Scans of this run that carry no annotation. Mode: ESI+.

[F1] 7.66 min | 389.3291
strong (>30%): 283.2632
medium (5-30%): 387.1987 284.2643 239.2397 133.0909
weak (<5%): 387.2646 342.2023 285.2646 269.2267 207.1082 191.1688 163.1007 140.1404 109.1027

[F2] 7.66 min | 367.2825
strong (>30%): 367.2800
medium (5-30%): 349.2901 307.0466 288.0954 247.2074 178.9977 117.0915

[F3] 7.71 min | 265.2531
strong (>30%): 265.2554
medium (5-30%): 263.0722 249.2065 247.2469 185.0901 169.1610 163.1514 125.0977 123.1145 123.0834 109.0861 95.0876 83.0847
weak (<5%): 155.1426

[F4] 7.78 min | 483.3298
strong (>30%): 483.3343 481.3534
medium (5-30%): 481.2657
weak (<5%): 480.2884 447.0924 378.3921 362.2215 282.9386 269.8504 231.2137 231.1739 176.1447 175.1314 124.0827

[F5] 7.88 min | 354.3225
strong (>30%): 354.3238 331.3039 313.2922
medium (5-30%): 352.3456 332.2916 331.1635 230.2490 229.1974 213.1696 171.1199 153.1097 111.0478 85.1019 75.0259

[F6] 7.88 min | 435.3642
strong (>30%): 98.9848
medium (5-30%): 433.2771 419.3582 414.3430 388.1449 267.1722 194.9968 150.0705 116.9954
weak (<5%): 433.2088 377.2268 281.0931 180.9808 144.9644

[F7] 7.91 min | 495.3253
strong (>30%): 495.3218 311.2961 133.0841
medium (5-30%): 362.2170 312.2993 267.2732 206.1488 177.1127 98.9828 90.0662 89.0613
weak (<5%): 188.1030 146.0955 87.0439

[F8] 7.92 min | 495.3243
strong (>30%): 495.3233 311.2949
medium (5-30%): 312.2996 133.0854 89.0595
weak (<5%): 493.3473 493.2329 435.3509 433.3318 221.1409 199.1272 177.1101 98.9838 80.0532

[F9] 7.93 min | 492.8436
strong (>30%): 311.2938 89.0618
medium (5-30%): 453.0866 344.9121 312.3014 309.2668 265.1231 221.1413 199.1254 155.0102 143.1058 125.1282 111.0757 80.0570

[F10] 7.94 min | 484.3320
strong (>30%): 311.2944
medium (5-30%): 482.4029 481.3488 370.2125 332.3441 312.3010 312.2390 267.2697 247.9088 231.1959 210.1177 188.1028 166.0870 155.0093

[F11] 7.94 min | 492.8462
strong (>30%): 311.2937
medium (5-30%): 491.3373 484.3400 435.3461 312.2918 232.1275 221.1483 183.0992 165.1501 155.1001 155.0143 151.1105 133.0858 89.0634

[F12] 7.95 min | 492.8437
strong (>30%): 311.2939
medium (5-30%): 351.7057 320.1789 312.3003 311.1895 288.0879 267.2679 254.1470 215.1626 199.1286 177.1169 145.0697 129.0859 98.9803

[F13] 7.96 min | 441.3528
strong (>30%): 441.3536
medium (5-30%): 311.2990 263.2768
weak (<5%): 438.2468 424.2116 411.9482 367.0415 302.0583 267.2661 145.9583 145.0892 138.1379 123.1141 119.0827

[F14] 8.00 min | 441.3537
strong (>30%): 441.3592
medium (5-30%): 423.2173 353.2135 311.2938 261.2542 207.2194 205.1929 178.1681 171.1405 137.1345 97.1043 95.0856 85.1034 81.0709

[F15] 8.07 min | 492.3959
strong (>30%): 312.2977 311.2957
medium (5-30%): 475.3719 423.3708 421.1931 311.2446 311.2072 209.1003 177.1124 163.1505 125.1314 123.1533 115.1153 81.0677

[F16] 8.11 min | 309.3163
strong (>30%): 293.1697 275.1989 270.2810 193.1085 186.8832

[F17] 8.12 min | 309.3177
strong (>30%): 309.3203 237.1705
medium (5-30%): 291.2979 275.2047 268.3063 239.2421 209.1889 193.0254 192.0869

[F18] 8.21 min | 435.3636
strong (>30%): 98.9850
medium (5-30%): 433.3106 417.3473 312.2957 311.2936 116.9987
weak (<5%): 273.8976 249.0766 239.0781 216.9577 197.0120 180.9872 179.0004 164.9845

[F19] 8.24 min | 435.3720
strong (>30%): 311.2939 98.9843
medium (5-30%): 433.3024 312.3009 116.9972 100.9882
weak (<5%): 433.1732 417.2940 371.2015 267.1792 210.9899 199.0094 180.9831 110.0294

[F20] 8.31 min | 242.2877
strong (>30%): 242.2860
medium (5-30%): 85.1019
weak (<5%): 235.8875 116.9834 81.0708 79.0700

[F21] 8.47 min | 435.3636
strong (>30%): 98.9844
medium (5-30%): 433.3034 116.9943
weak (<5%): 267.1662 247.0174 229.0048 214.9891 213.0075 96.9843

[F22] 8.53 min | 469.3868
strong (>30%): 469.3867
medium (5-30%): 467.3501
weak (<5%): 467.2519 466.5359 466.2981 450.0140 384.7400 305.1231 188.0737 169.0831 167.1044 151.1114 150.1356 133.0850

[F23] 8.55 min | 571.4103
strong (>30%): 569.4063
medium (5-30%): 571.4069 569.3024 568.5718 568.4334 275.1162 243.1747 231.2000 229.1623 214.1586 175.1343 174.1578 117.1160 115.1119

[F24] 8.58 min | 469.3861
strong (>30%): 469.3895
medium (5-30%): 467.3887 467.3304 466.5310 466.2956 426.2889 423.3427 347.2218 158.1230 135.1176 133.0870 89.0614
weak (<5%): 364.1687 184.8866

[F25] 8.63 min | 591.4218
strong (>30%): 591.4196 588.8801 588.3884 227.2031 175.1378
medium (5-30%): 589.3882 407.2027 334.3250 327.3432 311.3001 310.3132 228.1971 197.9773 181.9249

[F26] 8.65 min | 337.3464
strong (>30%): 337.3495
medium (5-30%): 321.3181 293.2534 264.2850 219.2143 195.1180 139.1095 135.1152 130.1229 95.0864 85.1032 83.0847 81.0730
weak (<5%): 101.0593

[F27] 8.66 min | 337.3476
strong (>30%): 337.3487
medium (5-30%): 335.2327 321.3223 303.3075 166.1681 159.1165 153.1282 128.1555 123.1178 111.1172 97.1020 95.0854 85.0995 83.0848

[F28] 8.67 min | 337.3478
strong (>30%): 337.3495
medium (5-30%): 277.1371 268.3047 226.2207 206.2005 202.1683 191.1871 184.1750 128.1062 121.1023 109.1021 97.1013 95.0873 81.0702

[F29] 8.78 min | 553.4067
strong (>30%): 553.4118
medium (5-30%): 551.6967 551.5386 551.3613 511.3372 450.0022 429.2451 396.2690 299.3077 297.2615 295.2674 283.2945 227.1986 190.9075

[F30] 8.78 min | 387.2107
strong (>30%): 385.2895 385.2551 341.1930 339.3465
medium (5-30%): 385.3412 384.2856 373.4198 372.2372 368.2598 329.1747 302.2979 300.1727 240.2353 223.0592

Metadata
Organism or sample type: Homo sapiens
Acquired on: maXis
Study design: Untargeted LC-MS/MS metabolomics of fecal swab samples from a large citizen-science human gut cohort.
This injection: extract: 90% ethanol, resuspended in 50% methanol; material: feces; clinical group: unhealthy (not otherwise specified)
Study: AmericanGut3K dataset
MassIVE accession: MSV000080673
